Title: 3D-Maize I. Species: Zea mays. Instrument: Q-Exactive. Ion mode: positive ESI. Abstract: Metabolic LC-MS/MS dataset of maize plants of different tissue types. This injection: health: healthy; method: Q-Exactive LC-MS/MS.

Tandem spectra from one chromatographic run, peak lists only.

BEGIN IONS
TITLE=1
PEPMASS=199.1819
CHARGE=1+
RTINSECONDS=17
75.1010 6
83.0869 26
100.0772 72
111.1181 8
114.0565 40
134.0866 6
149.1154 6
155.0711 12
170.8412 6
199.1807 100
END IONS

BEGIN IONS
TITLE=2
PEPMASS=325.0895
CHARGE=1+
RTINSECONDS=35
85.0296 7
120.0832 4
127.0403 5
170.9161 5
170.9768 4
188.9276 37
202.9669 4
254.9390 4
282.9352 24
325.0892 100
END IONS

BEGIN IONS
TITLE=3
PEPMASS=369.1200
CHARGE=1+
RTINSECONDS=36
117.0348 4
138.0562 4
145.0303 38
146.0336 5
177.0545 100
178.0607 16
179.0365 8
END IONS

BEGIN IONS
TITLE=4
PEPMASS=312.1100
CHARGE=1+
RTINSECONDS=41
85.0299 20
113.9654 5
136.0768 6
140.0719 12
145.0618 7
150.0549 100
151.0590 10
152.0720 8
165.0569 15
182.0830 6
END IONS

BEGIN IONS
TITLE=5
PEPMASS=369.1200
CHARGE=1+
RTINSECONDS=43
117.0347 4
138.0568 5
145.0286 31
163.0407 5
166.0516 4
177.0546 100
178.0582 11
END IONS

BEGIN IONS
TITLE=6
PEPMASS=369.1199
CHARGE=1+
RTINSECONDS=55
138.0553 15
145.0284 32
163.0403 6
166.0521 9
177.0546 100
178.0586 13
179.0361 3
END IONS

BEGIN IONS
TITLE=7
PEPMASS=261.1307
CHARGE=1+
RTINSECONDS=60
86.0977 5
87.0452 7
155.0704 50
158.0830 10
163.0401 5
173.0835 25
199.0357 6
237.9122 7
261.1309 100
END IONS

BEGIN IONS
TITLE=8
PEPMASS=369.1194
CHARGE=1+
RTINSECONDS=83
117.0350 4
145.0285 34
146.0334 4
163.0412 6
166.0522 3
177.0547 100
178.0585 13
END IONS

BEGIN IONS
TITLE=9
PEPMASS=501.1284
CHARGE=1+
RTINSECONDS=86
76.0225 8
104.0180 10
138.0561 7
143.0293 25
166.0510 12
189.0330 100
261.0573 8
409.0616 7
END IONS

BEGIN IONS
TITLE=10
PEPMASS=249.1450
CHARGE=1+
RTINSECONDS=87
84.9603 100
85.0296 7
86.0614 8
97.0294 7
102.9720 35
120.9820 10
158.0839 23
203.9403 6
226.9569 11
240.0218 10
END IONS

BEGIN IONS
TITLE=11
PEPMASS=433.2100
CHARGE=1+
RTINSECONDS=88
83.0506 7
111.0458 12
127.0771 5
155.0703 100
156.0761 10
173.0809 23
217.1071 14
389.1877 8
433.2070 37
END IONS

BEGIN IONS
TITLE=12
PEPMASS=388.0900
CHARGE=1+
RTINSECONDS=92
135.0442 4
145.0286 6
155.0704 13
163.0389 100
164.0424 10
208.0640 3
END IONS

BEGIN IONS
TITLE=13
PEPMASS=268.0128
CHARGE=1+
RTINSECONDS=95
84.9603 100
87.0455 5
95.0866 4
102.9719 28
120.9826 14
121.1347 3
156.1442 3
240.0215 14
258.0311 6
268.0128 37
END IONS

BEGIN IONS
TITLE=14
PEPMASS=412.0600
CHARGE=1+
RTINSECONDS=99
87.0451 11
176.0335 43
177.0560 18
178.0513 11
185.0420 100
203.0551 16
239.0317 12
287.9536 12
296.6823 12
301.1431 12
END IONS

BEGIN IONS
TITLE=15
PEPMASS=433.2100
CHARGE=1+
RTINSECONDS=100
83.0505 5
111.0457 15
129.0561 7
155.0702 100
156.0738 11
163.0413 12
173.0807 25
217.1106 15
389.1870 6
433.2069 36
END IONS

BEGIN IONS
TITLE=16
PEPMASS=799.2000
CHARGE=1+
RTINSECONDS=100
166.0519 13
185.0421 62
191.0579 11
203.0554 15
231.0474 43
266.9866 17
396.0916 17
426.1007 100
427.0266 6
427.1042 25
END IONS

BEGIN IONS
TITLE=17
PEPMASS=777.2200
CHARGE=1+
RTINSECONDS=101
163.0413 7
166.0500 81
181.0396 11
194.0447 96
195.0511 8
196.0607 61
212.0552 36
224.0553 100
225.0592 13
242.0659 24
END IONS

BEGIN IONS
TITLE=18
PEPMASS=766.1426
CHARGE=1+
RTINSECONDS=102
163.0413 12
166.0500 21
185.0420 100
194.0477 20
203.0527 20
212.0558 10
231.0126 18
231.0474 59
396.0900 100
397.0943 21
END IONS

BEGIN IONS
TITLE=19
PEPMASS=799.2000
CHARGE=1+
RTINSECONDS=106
166.0500 9
185.0421 67
203.0524 14
209.9854 12
231.0476 42
266.9868 14
396.0901 15
426.1004 100
427.0193 11
427.1044 24
END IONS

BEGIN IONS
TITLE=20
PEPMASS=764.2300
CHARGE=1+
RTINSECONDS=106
138.0549 5
166.0499 89
167.0534 9
185.0421 24
194.0449 100
195.0482 11
212.0553 56
213.0597 6
231.0476 15
396.0900 22
END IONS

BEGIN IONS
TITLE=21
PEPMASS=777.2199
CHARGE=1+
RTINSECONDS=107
166.0499 74
167.0539 7
181.0369 11
194.0449 79
195.0487 7
196.0606 53
212.0553 31
224.0553 100
225.0592 12
242.0658 23
END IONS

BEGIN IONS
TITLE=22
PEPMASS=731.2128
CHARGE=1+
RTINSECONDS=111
150.0551 10
166.0499 17
178.0282 3
178.0498 100
179.0532 10
194.0446 20
196.0604 27
212.0549 7
END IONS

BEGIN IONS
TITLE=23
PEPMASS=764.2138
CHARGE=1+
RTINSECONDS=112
138.0551 4
166.0499 93
167.0532 8
185.0420 17
194.0448 100
195.0483 11
212.0553 61
213.0586 7
231.0477 10
396.0906 16
END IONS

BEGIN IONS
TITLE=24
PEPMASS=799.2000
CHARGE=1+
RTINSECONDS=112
166.0503 11
185.0421 73
191.0552 13
203.0528 15
209.9846 16
231.0474 43
266.9827 15
396.0903 18
426.1001 100
427.1022 20
END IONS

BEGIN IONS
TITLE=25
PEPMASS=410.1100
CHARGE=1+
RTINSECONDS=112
176.0344 5
177.0563 2
185.0421 26
203.0525 13
231.1017 2
248.0528 31
249.0602 5
266.9866 2
270.0313 2
410.1057 100
END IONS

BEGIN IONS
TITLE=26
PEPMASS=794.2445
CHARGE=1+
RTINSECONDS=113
166.0497 14
181.0373 11
194.0449 18
196.0604 55
212.0553 11
224.0345 6
224.0552 100
225.0627 13
242.0656 56
243.0704 6
END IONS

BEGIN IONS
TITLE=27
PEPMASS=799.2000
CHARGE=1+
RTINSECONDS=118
185.0419 76
191.0550 11
203.0527 18
209.9847 9
231.0473 47
266.9869 11
396.0908 14
426.1003 100
427.0185 7
427.1026 19
END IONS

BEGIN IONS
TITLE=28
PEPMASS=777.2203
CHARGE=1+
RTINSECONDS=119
166.0498 77
178.0498 17
181.0366 13
194.0447 90
196.0604 66
208.0603 13
212.0552 31
224.0552 100
225.0589 12
242.0657 23
END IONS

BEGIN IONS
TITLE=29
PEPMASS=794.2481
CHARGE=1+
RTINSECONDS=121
166.0499 16
181.0368 10
194.0448 19
196.0604 61
197.0638 6
212.0552 10
224.0552 100
225.0626 13
242.0657 51
243.0731 7
END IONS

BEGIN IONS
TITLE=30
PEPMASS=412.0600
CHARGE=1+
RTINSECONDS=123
176.0320 30
185.0421 100
186.0455 10
END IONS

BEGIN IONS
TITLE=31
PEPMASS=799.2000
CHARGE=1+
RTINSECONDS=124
185.0420 73
186.0456 7
191.0551 14
203.0524 17
209.9849 4
231.0474 45
232.0511 4
396.0896 15
426.1002 100
427.1035 19
END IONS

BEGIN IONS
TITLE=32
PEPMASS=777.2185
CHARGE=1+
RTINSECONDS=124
166.0498 90
167.0533 8
181.0368 12
194.0447 100
195.0483 11
196.0604 61
212.0552 40
224.0552 97
225.0590 13
242.0656 23
END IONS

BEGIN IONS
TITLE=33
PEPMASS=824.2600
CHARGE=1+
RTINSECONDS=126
137.0472 3
153.0565 4
181.0368 9
196.0603 55
197.0640 6
224.0552 100
225.0590 13
242.0657 51
243.0735 6
END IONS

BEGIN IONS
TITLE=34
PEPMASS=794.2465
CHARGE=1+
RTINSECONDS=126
166.0499 17
181.0369 10
194.0448 20
196.0604 61
197.0639 7
212.0552 14
224.0552 100
225.0591 12
242.0657 56
243.0691 5
END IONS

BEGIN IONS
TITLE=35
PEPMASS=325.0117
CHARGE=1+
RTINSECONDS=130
85.0300 65
127.0410 23
145.0520 46
177.0575 43
181.9929 44
209.9887 100
237.9837 23
239.9995 32
255.9903 45
265.9800 24
END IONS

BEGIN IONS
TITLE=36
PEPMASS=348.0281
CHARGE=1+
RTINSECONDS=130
151.9793 19
181.9899 44
209.9848 100
212.0012 17
221.9848 17
237.9794 21
239.9957 49
255.9902 51
265.9745 32
307.0009 18
END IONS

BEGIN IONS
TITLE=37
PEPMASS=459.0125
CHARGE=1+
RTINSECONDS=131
151.9813 23
181.9899 43
209.9849 100
212.0007 21
221.9851 13
224.9716 15
239.9961 35
255.9945 30
266.9823 25
375.0273 20
END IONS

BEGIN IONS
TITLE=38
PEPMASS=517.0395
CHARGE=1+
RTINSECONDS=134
136.0394 100
165.0429 65
195.9716 34
209.9879 54
213.9816 20
224.9756 42
240.9701 18
249.9835 18
266.9821 77
272.9942 25
END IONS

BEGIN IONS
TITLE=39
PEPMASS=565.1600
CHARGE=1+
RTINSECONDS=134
194.0448 64
295.0643 40
307.0656 35
325.0710 55
337.0775 38
349.0720 54
379.0815 100
391.0806 65
409.0916 65
427.1043 51
END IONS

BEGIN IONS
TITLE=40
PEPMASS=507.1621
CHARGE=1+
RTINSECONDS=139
91.9267 3
265.0893 3
271.0809 6
271.1076 100
272.1111 22
END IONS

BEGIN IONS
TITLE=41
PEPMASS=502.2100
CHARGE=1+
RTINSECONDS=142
217.0505 3
232.0705 74
233.0768 23
248.0888 9
262.1049 17
292.1153 17
340.0974 8
341.1056 8
502.2042 100
END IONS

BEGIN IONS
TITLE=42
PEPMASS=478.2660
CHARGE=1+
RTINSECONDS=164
149.0613 9
163.1132 11
181.0885 8
209.0842 11
227.1313 30
272.0916 100
283.1536 51
300.0862 40
317.0709 9
318.1028 8
END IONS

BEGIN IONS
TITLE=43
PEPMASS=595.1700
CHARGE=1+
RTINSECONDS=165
85.0299 35
127.0402 11
189.0937 24
287.0551 100
288.0622 23
299.0603 25
395.0839 29
396.0869 9
413.0960 26
431.1048 32
END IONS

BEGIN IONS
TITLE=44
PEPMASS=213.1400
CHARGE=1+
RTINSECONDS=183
84.9614 42
88.0773 42
129.0497 74
130.0887 41
145.0450 100
155.0717 20
166.0524 68
176.9400 24
194.0479 42
195.1357 55
END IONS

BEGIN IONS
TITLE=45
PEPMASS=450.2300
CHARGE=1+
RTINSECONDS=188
87.0451 9
155.0725 100
156.0749 9
173.0834 28
202.1096 9
217.1109 22
271.1950 25
377.1754 11
433.2056 92
434.2187 23
END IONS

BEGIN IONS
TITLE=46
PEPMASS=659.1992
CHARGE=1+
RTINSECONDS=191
315.0549 6
316.0623 4
329.0648 11
331.0451 5
331.0811 100
332.0845 21
497.1470 27
498.1514 9
END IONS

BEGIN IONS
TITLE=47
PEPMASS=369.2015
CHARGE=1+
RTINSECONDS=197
133.0627 18
149.1343 15
151.1501 16
195.1380 100
196.1436 16
202.1101 15
306.1694 68
307.1780 14
324.1814 32
352.1825 23
END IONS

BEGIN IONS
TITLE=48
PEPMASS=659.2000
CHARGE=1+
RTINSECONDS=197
151.0390 22
329.0663 6
331.0452 6
331.0807 100
332.0841 26
497.1444 19
498.1550 4
END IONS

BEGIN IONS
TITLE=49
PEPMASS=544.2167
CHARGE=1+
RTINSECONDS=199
195.1052 5
221.1072 5
235.1226 5
254.1384 36
266.1425 8
284.1492 100
285.1576 17
498.2208 21
499.2221 7
544.2226 6
END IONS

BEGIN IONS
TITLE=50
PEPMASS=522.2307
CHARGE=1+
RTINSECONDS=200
148.0536 9
149.0616 15
177.0575 12
181.0871 8
191.0700 21
203.1827 21
209.0842 14
237.0534 6
237.0756 100
238.0826 17
END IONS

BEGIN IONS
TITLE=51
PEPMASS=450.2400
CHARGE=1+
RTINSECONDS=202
111.0452 6
123.1180 15
155.0704 100
156.0756 8
173.0835 28
203.1817 9
217.1107 23
389.1825 5
433.2057 86
434.2173 21
END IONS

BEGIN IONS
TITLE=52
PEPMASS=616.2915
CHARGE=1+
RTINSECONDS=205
145.0622 7
268.0906 6
280.1415 16
291.2001 21
298.1520 15
348.2023 8
382.1598 8
451.2260 100
452.2279 23
469.2366 27
END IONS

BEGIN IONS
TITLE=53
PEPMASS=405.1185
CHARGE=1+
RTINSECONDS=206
155.0722 5
270.0569 5
315.0500 16
316.0557 9
331.0452 6
331.0809 100
332.0844 23
333.0922 4
389.1879 4
405.1179 56
END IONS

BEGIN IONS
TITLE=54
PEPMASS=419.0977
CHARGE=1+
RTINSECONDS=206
87.0454 13
256.0771 14
284.0678 51
285.0764 12
299.0550 58
312.0621 22
329.0715 19
330.0726 26
331.0803 49
419.0967 100
END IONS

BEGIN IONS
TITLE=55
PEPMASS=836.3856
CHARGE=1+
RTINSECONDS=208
270.1031 14
356.1890 30
424.2517 12
458.2070 26
527.2782 100
528.2812 34
581.3014 12
599.3096 12
674.3331 30
675.3474 13
END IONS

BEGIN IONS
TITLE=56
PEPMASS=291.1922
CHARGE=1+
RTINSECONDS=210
81.0712 10
87.0455 58
101.0601 34
123.1183 12
143.0958 10
172.0966 100
173.1011 6
186.1124 68
187.1169 5
202.1101 15
END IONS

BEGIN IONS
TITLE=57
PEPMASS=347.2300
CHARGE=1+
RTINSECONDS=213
81.0712 61
84.0821 22
90.9020 15
95.0870 16
102.0926 19
123.1187 100
123.8695 16
143.0963 29
202.1106 73
END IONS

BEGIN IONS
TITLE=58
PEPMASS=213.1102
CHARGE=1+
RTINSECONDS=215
81.0713 19
84.9603 26
88.0772 22
93.0714 20
95.0866 8
130.0880 16
149.1343 15
195.1394 15
198.0505 32
213.1097 100
END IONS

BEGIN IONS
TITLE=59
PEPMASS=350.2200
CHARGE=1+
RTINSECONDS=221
86.0611 39
90.9779 100
99.0452 35
107.0864 32
113.1093 31
123.1182 60
143.0958 35
145.0506 44
202.1096 59
336.4096 35
END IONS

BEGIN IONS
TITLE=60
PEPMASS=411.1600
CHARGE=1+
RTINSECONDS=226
81.0711 4
87.0086 3
87.0450 3
109.9604 3
123.1177 4
202.1103 7
411.1625 100
END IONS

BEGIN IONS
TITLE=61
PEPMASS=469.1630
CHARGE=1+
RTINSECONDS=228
88.1294 87
123.1189 93
152.1672 85
208.3673 100
END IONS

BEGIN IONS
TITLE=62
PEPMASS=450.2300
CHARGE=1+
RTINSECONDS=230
111.0454 10
155.0704 100
156.0751 7
173.0835 25
202.1094 5
217.1098 16
376.1417 5
389.1864 9
433.2070 85
434.2189 27
END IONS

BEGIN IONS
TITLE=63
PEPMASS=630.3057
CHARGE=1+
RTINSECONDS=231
81.0708 18
91.9263 8
268.0902 12
293.0558 10
294.1582 10
305.2163 23
465.2418 100
466.2534 28
483.2591 13
484.2619 10
END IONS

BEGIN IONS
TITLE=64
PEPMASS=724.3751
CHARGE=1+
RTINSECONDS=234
109.1026 7
133.1031 13
253.1490 5
273.1880 6
285.1729 11
291.2006 55
292.2039 16
347.2260 5
365.2320 100
366.2354 34
END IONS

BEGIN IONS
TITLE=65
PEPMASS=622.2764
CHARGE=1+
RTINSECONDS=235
221.0553 4
251.0666 5
278.0791 15
347.1707 4
349.1814 24
374.2204 4
475.2333 5
493.2338 77
494.2342 23
622.2756 100
END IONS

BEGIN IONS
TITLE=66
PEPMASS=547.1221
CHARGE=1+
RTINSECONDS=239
125.8290 4
184.0735 64
187.0388 6
201.0546 17
218.0576 7
275.2062 5
352.0552 58
353.0644 8
404.7480 4
547.1205 100
END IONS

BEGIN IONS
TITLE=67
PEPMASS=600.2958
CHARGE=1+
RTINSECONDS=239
242.1239 8
270.1077 5
275.2027 5
282.1516 28
350.2214 11
368.2312 11
384.1724 21
453.1832 6
453.2414 100
454.2439 32
END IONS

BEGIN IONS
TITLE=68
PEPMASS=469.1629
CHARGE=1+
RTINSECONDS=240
78.0835 4
145.0522 4
172.0989 6
362.2773 4
415.9747 4
469.1626 100
END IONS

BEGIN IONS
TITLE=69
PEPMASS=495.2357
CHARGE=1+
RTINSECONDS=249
111.0457 20
137.0615 100
249.1889 24
277.1794 91
278.1880 18
295.1954 34
331.0849 10
351.2170 61
352.2237 12
383.2483 9
END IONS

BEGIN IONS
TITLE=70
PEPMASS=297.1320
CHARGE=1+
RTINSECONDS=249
81.0712 8
84.9608 6
87.0454 6
89.0609 5
95.0872 7
103.0766 8
133.0667 52
232.9316 33
250.9426 29
297.1308 100
END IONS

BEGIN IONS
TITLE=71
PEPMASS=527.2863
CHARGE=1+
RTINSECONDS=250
81.0708 19
97.0299 34
107.0869 13
273.1888 31
275.2004 43
291.1948 100
292.2030 13
331.0815 66
349.2438 33
365.2370 23
END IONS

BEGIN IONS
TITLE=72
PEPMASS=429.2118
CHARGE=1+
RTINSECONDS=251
81.0349 8
81.0709 3
97.0298 4
105.0711 6
133.0650 100
134.0699 11
193.1253 12
211.1329 19
END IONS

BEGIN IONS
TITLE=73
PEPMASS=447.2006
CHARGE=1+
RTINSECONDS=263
81.0341 4
105.0714 4
119.0858 11
129.0565 3
133.0649 100
134.0699 12
END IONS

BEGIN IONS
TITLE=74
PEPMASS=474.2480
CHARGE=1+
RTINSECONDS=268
75.9264 5
119.0871 100
123.1182 7
133.0665 40
147.0664 14
253.9124 6
303.2179 6
375.3884 8
437.3467 6
END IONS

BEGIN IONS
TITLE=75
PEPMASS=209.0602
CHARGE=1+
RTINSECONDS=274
81.0712 7
84.9603 53
86.0614 8
95.0870 11
102.9719 13
109.1028 11
143.9970 19
149.0617 11
192.1047 9
209.0596 100
END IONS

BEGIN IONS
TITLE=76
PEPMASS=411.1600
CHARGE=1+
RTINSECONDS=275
80.8874 3
84.0823 3
108.9607 3
119.0861 3
124.0002 3
252.7342 3
337.8254 3
411.1623 100
END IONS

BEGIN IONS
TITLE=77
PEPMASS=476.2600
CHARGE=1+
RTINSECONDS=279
81.0349 4
111.0455 3
129.0564 3
133.0649 100
134.0700 11
151.0776 4
279.1225 7
297.1331 36
298.1365 5
END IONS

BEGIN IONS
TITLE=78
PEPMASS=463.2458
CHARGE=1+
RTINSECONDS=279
81.0713 23
95.0870 23
99.0819 28
121.1028 23
133.0652 35
135.1184 33
179.1431 96
277.2159 52
351.2527 100
352.2627 25
END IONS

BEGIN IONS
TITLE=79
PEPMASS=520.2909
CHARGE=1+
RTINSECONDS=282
83.0499 21
111.0459 22
119.0874 41
129.0566 47
133.0668 42
133.1016 28
135.0824 46
149.0620 34
443.2062 100
444.2198 36
END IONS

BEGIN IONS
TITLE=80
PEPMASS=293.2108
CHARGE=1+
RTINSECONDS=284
81.0705 88
93.0704 41
95.0871 49
105.0703 41
107.0861 85
109.0651 37
119.0857 38
133.1014 47
275.2008 100
293.2152 89
END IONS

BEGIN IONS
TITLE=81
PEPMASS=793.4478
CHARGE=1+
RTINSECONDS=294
135.0805 4
379.2453 10
437.1358 4
437.1935 100
438.1967 29
END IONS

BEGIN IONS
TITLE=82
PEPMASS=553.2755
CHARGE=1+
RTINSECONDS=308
95.0866 5
101.9123 4
109.1025 4
123.1181 8
198.9776 26
200.7891 4
335.1898 4
337.2805 8
352.1308 4
553.2766 100
END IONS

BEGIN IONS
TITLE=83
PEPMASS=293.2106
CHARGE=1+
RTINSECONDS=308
81.0705 37
93.0704 32
95.0497 49
95.0861 33
107.0858 29
121.1013 30
133.1013 32
275.2005 100
276.2037 30
277.2164 65
END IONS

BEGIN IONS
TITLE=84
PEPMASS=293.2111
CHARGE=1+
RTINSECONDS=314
79.0549 44
81.0705 55
93.0704 43
105.0703 32
107.0859 61
121.1014 37
133.1013 36
149.0962 77
275.2005 100
293.2093 69
END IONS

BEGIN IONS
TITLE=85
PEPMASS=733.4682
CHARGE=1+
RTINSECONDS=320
134.9820 21
137.0590 12
184.0760 12
204.1119 17
301.1779 10
521.3232 12
537.3301 7
621.4821 18
622.4987 9
733.4662 100
END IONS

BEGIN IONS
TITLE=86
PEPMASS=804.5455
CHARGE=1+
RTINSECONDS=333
86.0970 17
125.0016 6
146.9818 16
184.0734 100
185.0771 5
621.4844 5
622.4897 3
745.4773 4
804.5433 9
END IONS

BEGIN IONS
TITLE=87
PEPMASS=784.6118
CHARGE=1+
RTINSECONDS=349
86.0970 11
125.0000 6
184.0734 100
185.0770 11
262.2529 31
263.2564 7
586.5557 6
604.5660 3
END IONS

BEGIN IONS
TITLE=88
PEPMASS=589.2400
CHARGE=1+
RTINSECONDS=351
85.0766 5
471.2176 4
472.2247 3
473.2325 3
485.2334 14
486.2383 6
529.2233 16
530.2289 10
531.2374 9
589.2444 100
END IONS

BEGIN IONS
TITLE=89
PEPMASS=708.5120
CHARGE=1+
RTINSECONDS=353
383.1404 26
439.2031 53
495.2657 100
496.2691 40
551.3282 48
552.3317 23
607.3911 43
608.3941 25
663.4532 38
664.4570 21
END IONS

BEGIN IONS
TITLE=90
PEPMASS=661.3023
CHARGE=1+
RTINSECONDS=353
383.1407 41
439.2033 60
459.2160 32
473.2334 57
495.2657 100
515.2443 32
551.3282 52
575.2650 57
607.3910 36
661.3019 53
END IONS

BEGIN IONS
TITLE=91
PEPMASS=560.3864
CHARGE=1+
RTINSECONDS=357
291.0779 27
347.1405 49
348.1441 14
403.2031 100
404.2066 35
459.2657 57
460.2689 20
515.3287 49
516.3318 21
517.3398 6
END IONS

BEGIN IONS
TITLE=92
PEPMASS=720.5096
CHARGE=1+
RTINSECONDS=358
383.1493 25
439.2040 52
495.2665 100
496.2787 29
504.4107 13
505.4124 12
549.4911 14
551.3414 35
607.4029 38
663.4691 27
END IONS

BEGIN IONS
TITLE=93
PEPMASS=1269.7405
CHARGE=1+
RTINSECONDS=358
461.2328 3
547.2709 21
548.2734 7
607.2914 100
608.2946 42
END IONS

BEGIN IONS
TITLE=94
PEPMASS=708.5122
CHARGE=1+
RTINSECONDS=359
383.1402 29
439.2030 61
495.2654 100
496.2688 43
551.3279 54
552.3314 25
607.3907 56
608.3939 31
663.4527 44
664.4564 29
END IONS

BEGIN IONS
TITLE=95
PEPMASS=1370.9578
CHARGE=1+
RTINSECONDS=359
383.1403 19
439.2029 52
495.2655 100
496.2689 29
551.3281 50
552.3315 16
607.3907 46
608.3939 18
663.4530 71
664.4563 31
END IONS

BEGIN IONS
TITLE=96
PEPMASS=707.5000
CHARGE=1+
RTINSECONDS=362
383.1402 29
439.2029 57
495.2655 100
496.2687 25
551.3279 47
552.3313 13
607.3905 45
608.3937 15
663.4528 36
664.4566 13
END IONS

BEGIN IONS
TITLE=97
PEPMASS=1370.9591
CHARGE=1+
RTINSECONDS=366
439.2031 52
440.2062 20
495.2657 100
496.2696 45
551.3287 59
552.3322 29
607.3910 43
608.3942 35
663.4535 76
664.4570 52
END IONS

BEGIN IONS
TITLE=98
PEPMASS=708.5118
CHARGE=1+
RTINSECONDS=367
383.1405 27
439.2031 54
495.2657 100
496.2691 39
551.3282 57
552.3320 25
607.3908 54
608.3943 28
663.4532 45
664.4568 28
END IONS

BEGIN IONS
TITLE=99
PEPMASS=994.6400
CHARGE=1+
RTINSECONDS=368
251.0510 20
307.1093 53
363.1718 100
364.1821 27
419.2345 45
420.2460 13
475.2979 49
476.3096 16
520.3552 87
521.3581 34
END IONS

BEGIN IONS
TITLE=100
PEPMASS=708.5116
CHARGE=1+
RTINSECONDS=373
383.1401 27
439.2028 52
495.2657 100
496.2697 40
551.3286 54
552.3314 23
607.3909 50
608.3948 32
663.4543 46
664.4575 30
END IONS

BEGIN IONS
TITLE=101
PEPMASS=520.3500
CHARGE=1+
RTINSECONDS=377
95.0865 6
251.0463 54
258.9442 6
307.1095 73
308.1167 13
363.1711 100
364.1771 49
419.2429 33
475.3029 11
502.4759 8
END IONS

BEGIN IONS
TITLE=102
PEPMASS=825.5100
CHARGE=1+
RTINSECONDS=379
81.0711 9
85.0298 9
95.0869 9
97.0294 4
127.0405 8
184.0732 12
262.2525 26
547.2864 44
548.2905 12
825.5110 100
END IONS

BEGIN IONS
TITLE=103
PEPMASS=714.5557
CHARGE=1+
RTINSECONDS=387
81.0706 14
95.0870 11
109.1027 8
121.1027 8
262.2528 100
263.2569 25
516.4775 16
517.4891 8
534.4991 8
575.5154 9
END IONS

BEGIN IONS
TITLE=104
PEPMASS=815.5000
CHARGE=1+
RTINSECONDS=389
151.0769 6
223.2776 6
262.2570 12
276.1988 9
324.2647 5
544.3278 6
589.4799 6
636.6007 10
800.4901 6
815.5070 100
END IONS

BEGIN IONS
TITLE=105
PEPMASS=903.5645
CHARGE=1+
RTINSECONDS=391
450.2092 10
549.2171 10
565.2532 26
581.2402 100
582.2449 67
583.2601 24
625.2786 29
626.2748 12
627.2504 10
860.5570 9
END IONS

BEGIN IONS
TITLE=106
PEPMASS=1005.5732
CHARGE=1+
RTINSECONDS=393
97.0297 5
405.1422 5
519.3043 4
659.3685 5
660.3710 4
681.3516 16
682.3576 4
937.5862 100
938.5870 55
939.6002 8
END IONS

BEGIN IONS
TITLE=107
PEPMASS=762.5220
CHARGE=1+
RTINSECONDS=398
81.0712 17
83.0868 12
93.0714 12
95.0861 31
109.1027 15
121.1028 11
184.0761 12
573.4872 100
574.4912 43
575.5020 39
END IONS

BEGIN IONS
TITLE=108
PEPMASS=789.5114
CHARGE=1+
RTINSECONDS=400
81.0711 1
95.0867 2
112.0886 1
198.9742 31
511.2892 9
512.3004 3
533.2724 19
534.2759 6
613.4937 5
789.5126 100
END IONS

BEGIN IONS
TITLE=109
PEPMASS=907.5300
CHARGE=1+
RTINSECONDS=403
524.2263 3
525.2261 13
526.2373 4
553.1400 4
553.2211 100
554.2242 41
555.2281 6
629.2350 15
630.2530 4
907.5298 9
END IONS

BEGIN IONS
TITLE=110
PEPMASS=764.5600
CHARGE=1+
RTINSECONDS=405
81.0713 2
85.1026 1
95.0860 3
109.1027 2
195.0030 8
482.3104 4
574.4905 3
575.5027 10
576.5059 4
764.5643 100
END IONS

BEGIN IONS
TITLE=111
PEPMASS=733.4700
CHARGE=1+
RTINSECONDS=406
81.0713 17
93.0714 8
95.0861 17
134.9818 100
497.2890 10
599.5027 13
620.4867 8
621.4846 63
622.4913 29
733.4738 30
END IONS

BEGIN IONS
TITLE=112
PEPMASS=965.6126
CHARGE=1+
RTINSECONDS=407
85.0298 8
97.0299 7
347.0995 7
405.1441 9
523.3344 8
683.3580 18
684.3774 7
685.3740 22
686.3935 7
965.6163 100
END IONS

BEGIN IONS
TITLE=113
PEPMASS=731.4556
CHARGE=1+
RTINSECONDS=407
81.0714 18
95.0861 24
134.9819 100
597.5023 12
599.5143 12
601.5274 14
619.4704 51
620.4736 34
621.4852 47
731.4531 48
END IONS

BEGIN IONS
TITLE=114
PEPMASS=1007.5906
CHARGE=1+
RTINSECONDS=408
497.3171 4
659.3633 8
683.3587 23
684.3723 6
741.1423 3
887.7535 3
907.7015 3
939.5997 100
940.6039 71
941.6086 18
END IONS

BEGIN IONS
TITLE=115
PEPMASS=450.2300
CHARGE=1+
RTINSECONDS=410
83.0865 6
111.0458 13
155.0704 100
156.0757 9
173.0833 21
217.1107 11
389.1851 4
433.2062 83
434.2104 28
435.2192 3
END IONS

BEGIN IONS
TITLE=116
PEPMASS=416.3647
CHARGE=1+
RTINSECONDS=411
150.0676 24
151.0754 100
152.0806 13
164.0832 4
177.0911 4
191.1066 26
192.1099 4
416.3647 76
END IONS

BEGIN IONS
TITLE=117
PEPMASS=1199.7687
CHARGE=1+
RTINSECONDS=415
203.1463 8
219.1744 100
220.1805 12
1199.7727 49
END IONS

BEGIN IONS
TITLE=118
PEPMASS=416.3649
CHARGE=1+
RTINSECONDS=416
150.0676 23
151.0754 100
152.0800 12
164.0832 4
177.0910 4
191.1066 25
192.1101 4
416.3646 68
END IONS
